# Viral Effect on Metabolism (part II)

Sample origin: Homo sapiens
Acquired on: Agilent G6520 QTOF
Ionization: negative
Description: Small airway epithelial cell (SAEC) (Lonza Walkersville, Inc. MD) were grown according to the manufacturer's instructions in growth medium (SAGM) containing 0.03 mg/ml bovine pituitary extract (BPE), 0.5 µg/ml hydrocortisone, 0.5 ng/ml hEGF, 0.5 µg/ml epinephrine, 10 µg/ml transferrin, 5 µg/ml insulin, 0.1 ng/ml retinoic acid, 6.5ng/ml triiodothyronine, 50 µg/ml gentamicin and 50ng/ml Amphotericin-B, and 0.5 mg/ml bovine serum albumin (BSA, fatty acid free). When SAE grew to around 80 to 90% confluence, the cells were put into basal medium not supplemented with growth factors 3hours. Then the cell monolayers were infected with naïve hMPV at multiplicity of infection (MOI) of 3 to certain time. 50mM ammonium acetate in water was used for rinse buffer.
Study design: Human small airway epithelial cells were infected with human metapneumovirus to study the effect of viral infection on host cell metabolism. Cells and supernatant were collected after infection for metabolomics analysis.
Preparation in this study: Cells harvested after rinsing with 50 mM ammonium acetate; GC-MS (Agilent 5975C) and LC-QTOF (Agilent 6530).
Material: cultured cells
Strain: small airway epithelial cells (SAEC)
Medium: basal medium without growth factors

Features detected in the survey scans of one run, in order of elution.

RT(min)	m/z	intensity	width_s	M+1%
11.10	337.233	2.3e3	50	-
11.10	253.218	1.5e3	25	-
11.10	277.016	1.4e3	14	-
11.10	269.246	1.4e3	6	-
11.10	365.259	1.3e3	21	-
11.10	311.169	1.2e3	16	-
11.10	908.053	1.0e3	288	-
11.10	1062.019	1.0e3	289	-
11.10	997.012	1.0e3	8	-
11.10	127.001	8.8e2	25	-
11.12	432.263	1.1e3	45	-
11.12	288.890	9.9e2	5	-
11.13	326.907	1.1e3	30	-
11.15	129.091	9.6e2	32	-
11.15	495.277	9.3e2	27	-
11.17	568.953	1.1e3	19	-
11.17	286.101	9.6e2	12	-
11.18	330.980	1.9e3	26	-
11.20	258.984	1.6e3	8	-
11.20	305.065	9.3e2	8	-
11.22	462.988	1.7e3	20	-
11.22	276.942	1.2e3	84	-
11.22	174.956	1.1e3	17	-
11.22	178.054	9.4e2	9	-
11.23	291.099	1.4e3	13	-
11.23	502.980	1.2e3	13	-
11.23	334.135	1.0e3	14	-
11.23	309.102	9.9e2	11	-
11.23	199.168	9.5e2	29	-
11.27	291.054	2.2e3	14	-
11.27	397.018	1.8e3	44	-
11.27	489.283	1.2e3	22	-
11.27	309.096	8.9e2	6	-
11.28	392.863	9.1e2	12	-
11.30	263.072	1.7e3	12	-
11.30	345.082	1.3e3	11	-
11.30	218.986	9.9e2	21	-
11.30	514.294	8.8e2	20	-
11.32	313.186	9.1e2	10	-
11.32	517.280	9.0e2	15	-
11.33	258.986	1.5e3	48	-
11.33	330.981	1.4e3	29	-
11.33	380.974	1.3e3	8	-
11.35	344.999	1.5e3	14	-
11.35	286.105	1.3e3	10	-
11.35	430.974	1.3e3	77	-
11.35	263.007	1.2e3	11	-
11.35	463.286	1.2e3	17	-
11.35	329.061	1.0e3	9	-
11.35	309.031	9.7e2	12	-
11.37	449.288	9.2e2	15	-
11.38	390.251	1.3e3	34	-
11.38	220.064	1.3e3	17	-
11.38	302.946	1.3e3	57	-
11.38	132.995	1.1e3	6	-
11.40	339.032	1.3e3	6	-
11.40	330.978	1.3e3	12	-
11.42	329.066	9.1e2	35	-
11.43	286.908	1.5e3	10	-
11.43	325.021	1.4e3	21	-
11.43	417.268	1.3e3	17	-
11.43	472.255	1.2e3	24	-
11.43	173.959	1.1e3	11	-
11.45	280.980	2.4e3	75	-
11.47	274.053	1.8e3	26	-
11.47	345.087	1.3e3	23	-
11.47	471.268	8.8e2	13	-
11.48	339.036	1.4e3	45	-
11.48	194.982	1.0e3	32	-
11.50	238.901	1.1e3	65	-
11.50	220.941	1.1e3	12	-
11.52	220.067	1.3e3	8	-
11.52	277.015	1.0e3	8	-
11.53	245.043	1.1e3	26	-
11.53	417.262	1.1e3	7	-
11.55	271.080	2.0e3	15	-
11.55	173.958	1.1e3	76	-
11.55	514.292	1.1e3	7	-
11.55	544.967	9.4e2	77	-
11.58	94.981	2.1e3	114	-
11.58	165.018	1.3e3	17	-
11.58	344.993	1.3e3	16	-
11.58	248.052	1.1e3	30	-
11.60	275.104	1.4e3	51	-
11.60	380.976	1.3e3	59	-
11.60	163.049	1.2e3	30	-
11.60	258.983	1.1e3	9	-
11.60	225.081	1.1e3	76	-
11.60	502.982	9.0e2	20	-
11.62	205.052	1.8e3	124	-
11.62	333.066	1.7e3	37	-
11.62	177.984	1.3e3	108	-
11.62	273.036	1.2e3	24	-
11.63	267.093	2.5e3	32	-
11.63	201.025	1.8e3	36	-
11.63	391.242	1.0e3	23	-
11.63	327.015	9.1e2	8	-
11.65	203.056	1.8e3	62	-
11.65	417.270	1.3e3	33	-
11.65	275.052	1.0e3	14	-
11.65	444.241	9.8e2	6	-
11.67	245.046	1.1e3	7	-
11.67	178.984	1.0e3	9	-
11.67	490.283	9.4e2	8	-
11.68	246.899	1.5e3	25	-
11.68	217.004	1.0e3	11	-
11.68	478.969	9.2e2	11	-
11.70	313.185	1.7e3	24	-
11.70	291.096	1.6e3	27	-
11.70	373.002	1.2e3	24	-
11.70	463.283	1.2e3	13	-
11.70	599.380	9.3e2	7	-
11.72	307.028	1.2e3	20	-
11.72	214.939	1.2e3	32	-
11.72	61.989	1.1e3	61	-
11.72	449.167	1.1e3	25	-
11.72	497.279	1.0e3	44	-
11.72	276.048	9.5e2	15	-
11.73	330.983	1.5e3	16	-
11.73	309.101	1.1e3	31	-
11.75	253.074	1.8e3	55	-
11.75	192.069	1.4e3	144	-
11.75	517.278	1.3e3	19	-
11.75	358.168	1.2e3	48	-
11.75	609.355	1.2e3	20	-
11.75	275.103	1.1e3	7	-
11.77	449.287	1.6e3	44	-
11.77	248.046	1.5e3	36	-
11.77	176.928	1.1e3	37	-
11.77	334.142	1.0e3	37	-
11.78	202.053	1.8e3	80	-
11.78	235.181	1.6e3	80	-
11.78	180.953	1.6e3	71	-
11.78	582.368	1.5e3	69	-
11.78	337.232	1.4e3	70	-
11.78	414.253	1.2e3	94	-
11.78	665.335	1.1e3	53	-
11.78	261.124	9.1e2	10	-
11.78	388.138	9.1e2	18	-
11.78	215.036	9.0e2	41	-
11.80	254.960	2.2e3	13	-
11.80	262.073	1.1e3	29	-
11.80	178.981	9.9e2	29	-
11.80	341.033	8.8e2	27	-
11.82	307.022	1.3e3	4	-
11.82	286.913	1.2e3	27	-
11.82	475.291	1.2e3	23	-
11.82	435.282	1.2e3	39	-
11.82	391.247	1.0e3	14	-
11.83	194.985	8.9e2	15	-
11.85	136.937	2.3e3	94	-
11.85	472.253	1.5e3	90	-
11.85	267.035	1.2e3	46	-
11.85	501.267	1.0e3	47	-
11.85	486.252	9.0e2	13	-
11.85	232.917	8.9e2	6	-
11.85	316.062	8.9e2	27	-
11.87	262.952	1.7e3	38	-
11.87	471.263	1.4e3	97	-
11.87	243.075	1.3e3	39	-
11.87	388.815	9.1e2	52	-
11.88	494.297	1.3e3	60	-
11.88	529.286	1.2e3	28	-
11.88	468.264	9.8e2	7	-
11.90	470.255	2.3e3	99	-
11.90	663.352	1.6e3	96	54
11.90	661.368	1.1e3	43	-
11.90	380.979	1.0e3	13	-
11.92	271.083	1.6e3	13	-
11.92	490.284	9.8e2	22	-
11.92	347.213	9.2e2	22	-
11.93	267.091	1.7e3	13	-
11.93	473.276	1.4e3	11	-
11.95	262.954	1.5e3	20	-
11.95	165.034	1.4e3	9	-
11.97	489.283	2.2e3	33	-
11.97	323.197	9.6e2	9	-
11.98	254.957	1.9e3	23	-
11.98	199.170	1.4e3	69	-
11.98	253.213	9.4e2	12	-
12.00	214.938	1.6e3	32	-
12.00	330.980	1.5e3	53	-
12.00	217.003	1.2e3	13	-
12.00	112.985	1.1e3	26	-
12.00	152.938	9.7e2	11	-
12.00	119.136	9.2e2	176	-
12.02	174.955	1.3e3	34	-
12.02	388.133	1.2e3	47	-
12.02	269.042	1.1e3	19	-
12.02	531.282	1.0e3	32	-
12.02	501.272	9.0e2	11	-
12.02	273.024	9.0e2	5	-
12.03	274.053	2.2e3	88	-
12.03	325.018	1.7e3	9	-
12.03	271.084	1.5e3	20	-
12.03	220.942	1.5e3	32	-
12.03	262.073	1.2e3	18	-
12.03	286.102	1.2e3	40	-
12.03	210.916	9.7e2	60	-
12.05	201.026	2.2e3	21	-
